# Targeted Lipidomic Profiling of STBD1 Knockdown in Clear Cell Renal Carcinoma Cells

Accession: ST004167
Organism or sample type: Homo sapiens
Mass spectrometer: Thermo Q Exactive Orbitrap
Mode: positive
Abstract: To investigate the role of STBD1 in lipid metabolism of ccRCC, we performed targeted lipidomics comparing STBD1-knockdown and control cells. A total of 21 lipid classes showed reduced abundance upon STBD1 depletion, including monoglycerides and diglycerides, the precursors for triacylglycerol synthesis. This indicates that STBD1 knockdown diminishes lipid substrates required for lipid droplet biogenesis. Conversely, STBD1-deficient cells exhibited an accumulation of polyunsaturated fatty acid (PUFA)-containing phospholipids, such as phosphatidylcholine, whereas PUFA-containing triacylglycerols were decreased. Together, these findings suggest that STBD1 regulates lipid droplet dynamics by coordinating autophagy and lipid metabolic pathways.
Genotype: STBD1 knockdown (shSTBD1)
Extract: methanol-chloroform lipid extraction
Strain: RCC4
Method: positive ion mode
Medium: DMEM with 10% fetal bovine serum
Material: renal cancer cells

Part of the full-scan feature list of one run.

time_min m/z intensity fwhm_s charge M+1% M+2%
11.64 512.5044 2.4e4 18 - - -
11.67 633.4861 6.1e5 8 1 35 -
11.67 846.6229 5.1e5 13 1 51 16
11.67 1212.0359 3.9e5 8 1 77 -
11.67 612.5568 3.0e5 8 1 36 -
11.67 812.6171 2.0e5 16 1 72 -
11.67 758.6047 9.5e4 13 - - -
11.67 577.5200 8.2e4 8 - - -
11.67 778.5734 7.2e4 21 1 64 -
11.67 661.6138 5.3e4 13 1 56 -
11.67 679.4832 5.3e4 6 - - -
11.67 823.6378 4.9e4 26 - - -
11.67 860.8132 3.9e4 21 - - -
11.67 490.4468 3.4e4 16 - - -
11.67 681.4854 3.4e4 8 - - -
11.67 438.1975 3.3e4 35 - - -
11.67 575.5017 3.2e4 17 - - -
11.67 327.2166 3.2e4 14 - - -
11.67 961.6138 3.0e4 11 - - -
11.67 477.3805 2.5e4 141 - - -
11.67 644.4948 2.5e4 60 - - -
11.67 330.2639 2.4e4 32 - - -
11.67 211.1692 2.3e4 21 - - -
11.70 809.6519 5.6e5 9 1 44 17
11.70 693.5430 5.4e5 8 1 41 -
11.70 662.5724 4.4e5 6 1 46 -
11.70 754.5723 4.2e5 11 1 41 -
11.70 739.7168 3.7e5 11 1 47 11
11.70 651.5545 2.4e5 6 1 35 -
11.70 693.5663 2.0e5 9 1 51 -
11.70 683.5019 1.9e5 6 1 52 96
11.70 776.5552 1.8e5 11 1 45 -
11.70 688.5863 1.7e5 8 - - -
11.70 341.3050 1.6e5 9 - - -
11.70 717.8013 1.6e5 9 - - -
11.70 339.2895 1.5e5 14 1 19 -
11.70 868.6050 1.5e5 14 1 60 17
11.70 717.6827 1.3e5 8 - - -
11.70 633.6127 1.0e5 6 - - -
11.70 337.8497 8.1e4 8 - - -
11.70 890.5867 8.0e4 14 1 68 -
11.70 591.5718 7.9e4 9 - - -
11.70 762.6376 6.9e4 31 - - -
11.70 675.4710 6.6e4 8 - - -
11.70 877.6403 6.5e4 11 - - -
11.70 717.6504 5.8e4 9 - - -
11.70 844.5413 5.7e4 13 - - -
11.70 663.6766 5.0e4 27 - - -
11.70 743.7507 4.7e4 6 - - -
11.70 576.4188 3.4e4 24 - - -
11.70 880.6042 3.0e4 16 - - -
11.70 281.2112 3.0e4 32 - - -
11.70 783.6094 2.9e4 14 - - -
11.70 252.2321 2.4e4 26 - - -
11.72 838.6303 3.4e5 19 1 53 -
11.72 625.6415 2.8e5 6 1 43 -
11.72 1238.0504 1.1e5 8 1 95 41
11.72 649.6615 6.3e4 6 - - -
11.72 1457.4474 6.3e4 6 - - -
11.72 709.5170 5.6e4 6 - - -
11.72 420.8854 3.1e4 18 - - -
11.72 916.6026 3.1e4 16 - - -
11.72 270.2427 2.7e4 18 - - -
11.72 368.3763 2.4e4 6 - - -
11.72 432.2387 2.2e4 22 - - -
11.75 638.5727 2.2e5 9 1 39 -
11.75 711.5162 7.2e4 8 - - -
11.75 716.7341 5.2e4 11 - - -
11.75 603.5362 4.6e4 14 - - -
11.75 839.6996 3.7e4 13 - - -
11.75 896.5878 3.1e4 9 1 83 -
11.75 352.8976 2.6e4 9 - - -
11.77 659.5019 4.3e5 8 1 44 11
11.77 820.6635 3.0e5 8 1 50 -
11.77 864.6462 1.9e5 19 1 54 -
11.77 677.5704 1.1e5 8 - - -
11.77 552.5726 8.0e4 6 - - -
11.77 892.6798 8.0e4 19 1 74 -
11.77 1264.0670 7.1e4 6 - - -
11.77 932.6334 4.8e4 11 - - -
11.77 923.6089 2.9e4 6 - - -
11.77 912.5686 2.8e4 9 - - -
11.77 414.2697 2.7e4 11 - - -
11.77 557.4462 2.6e4 16 - - -
11.80 798.6826 1.0e5 8 - - -
11.80 771.6387 9.4e4 8 - - -
11.80 1122.7891 7.6e4 6 - - -
11.80 1144.7723 6.7e4 6 - - -
11.80 278.8933 4.3e4 19 - - -
11.83 550.6294 4.9e5 7 1 41 -
11.83 906.6185 6.7e4 16 - - -
11.83 601.5185 4.5e4 7 - - -
11.85 637.6614 3.0e5 7 1 39 -
11.88 974.7516 6.7e5 8 1 60 22
11.88 996.7335 5.7e5 8 1 61 23
11.88 656.5958 9.5e4 6 - - -
11.88 651.6478 9.0e4 6 - - -
11.88 633.6664 8.1e4 6 - - -
11.91 948.7353 4.1e5 8 1 58 18
11.91 602.5878 3.9e5 7 1 43 -
11.91 620.5984 3.5e5 7 1 46 -
11.91 970.7179 3.2e5 8 1 51 -
11.91 651.5545 2.7e5 7 1 35 -
11.91 578.5878 9.2e4 7 - - -
11.91 897.7853 7.2e4 6 - - -
11.91 388.9079 6.8e4 42 2 52 -
11.91 678.6513 6.1e4 8 - - -
11.91 698.2562 5.2e4 8 - - -
11.91 731.7144 4.0e4 11 - - -
11.91 258.2790 3.9e4 11 - - -
11.91 275.2775 3.4e4 66 - - -
11.91 764.7713 2.8e4 23 - - -
11.91 867.6592 2.6e4 6 - - -
11.94 594.5826 6.2e5 8 1 40 -
11.94 648.6293 5.7e5 6 1 44 -
11.94 854.7202 2.6e5 6 - - -
11.94 900.6512 2.4e5 8 1 50 16
11.94 890.6235 1.6e5 8 1 55 34
11.94 911.8023 1.5e5 6 - - -
11.94 748.5852 1.1e5 10 1 56 -
11.94 624.6296 1.1e5 6 - - -
11.94 459.2495 6.4e4 12 - - -
11.94 681.6869 5.4e4 8 - - -
11.94 633.5812 5.0e4 10 - - -
11.94 264.2684 4.1e4 6 - - -
11.94 890.6621 3.8e4 20 1 82 -
11.94 309.2060 3.3e4 50 - - -
11.94 460.2698 3.1e4 47 - - -
11.94 327.2017 2.2e4 44 - - -
11.96 1616.3247 3.5e5 6 1 103 63
11.96 677.5697 2.7e5 8 1 51 -
11.96 868.6802 2.4e5 16 1 50 17
11.96 473.2651 7.3e4 13 - - -
11.96 828.7065 6.8e4 7 - - -
11.96 466.4987 6.7e4 6 - - -
11.96 826.6692 5.4e4 13 1 67 -
11.96 428.3850 5.2e4 15 - - -
11.96 763.6416 3.9e4 12 - - -
11.96 206.1904 3.9e4 15 - - -
11.96 488.3012 3.9e4 15 - - -
11.96 442.4006 2.9e4 13 - - -
11.96 225.1849 2.7e4 26 - - -
11.99 800.6180 6.4e5 13 1 53 17
11.99 822.6269 4.5e5 7 1 55 24
11.99 604.6035 4.2e5 7 1 39 -
11.99 622.6138 2.7e5 7 - - -
11.99 796.5840 1.9e5 13 1 39 -
11.99 874.6362 1.5e5 7 - - -
11.99 864.6062 1.2e5 7 - - -
11.99 1452.2555 9.1e4 10 1 114 -
11.99 844.5799 8.9e4 15 1 42 -
11.99 818.5632 8.4e4 11 1 41 -
11.99 788.6532 5.0e4 15 - - -
11.99 777.8123 3.9e4 78 - - -
11.99 1361.8645 3.0e4 7 - - -
11.99 886.5546 2.5e4 13 - - -
11.99 852.6850 2.2e4 18 - - -
12.02 669.6654 4.4e5 7 1 51 -
12.02 684.5697 1.6e5 7 1 50 -
12.02 690.6517 1.5e5 7 1 52 -
12.02 744.5911 1.2e5 16 1 37 -
12.02 704.6676 1.1e5 7 - - -
12.02 747.7344 8.5e4 7 - - -
12.02 986.7520 7.7e4 7 - - -
12.02 1008.7329 7.3e4 7 1 70 -
12.02 733.7194 5.8e4 7 - - -
12.02 771.6390 3.2e4 7 - - -
12.05 837.6828 5.5e5 11 1 57 15
12.05 687.6572 1.6e5 8 1 51 -
12.05 858.6811 1.2e5 8 1 55 -
12.05 1339.8859 4.4e4 7 1 81 -
12.05 973.6595 3.1e4 13 - - -
12.07 602.5883 3.3e5 7 - - -
12.07 620.5990 2.9e5 7 - - -
12.07 982.7181 1.9e5 7 1 52 -
12.07 960.7368 1.7e5 8 1 57 -
12.07 905.6706 8.0e4 11 1 59 -
12.07 658.5545 5.3e4 5 - - -
12.07 627.5336 2.5e4 8 - - -
12.07 809.6228 2.4e4 8 - - -
12.07 896.6459 2.3e4 21 - - -
12.10 822.5984 7.3e4 18 1 57 -
12.10 826.6336 7.2e4 22 1 56 -
12.10 812.6707 4.2e4 10 - - -
12.10 1097.7614 3.0e4 6 1 64 -
12.10 912.5690 2.7e4 16 - - -
12.13 789.6865 3.5e5 12 1 52 12
12.13 779.5121 1.8e5 8 1 60 24
12.13 675.5338 8.0e4 6 1 45 -
12.13 537.6093 6.5e4 8 - - -
12.13 630.6194 5.9e4 7 - - -
12.13 691.5083 4.9e4 6 - - -
12.13 703.5847 4.0e4 11 - - -
12.15 894.6959 4.8e4 30 - - -
12.15 703.7202 3.4e4 7 - - -
12.15 742.6839 3.2e4 10 - - -
12.18 669.5445 4.6e5 7 1 48 12
12.18 685.5186 1.1e5 7 1 39 -
12.18 605.5131 1.1e5 12 - - -
12.18 664.5893 9.4e4 7 1 47 -
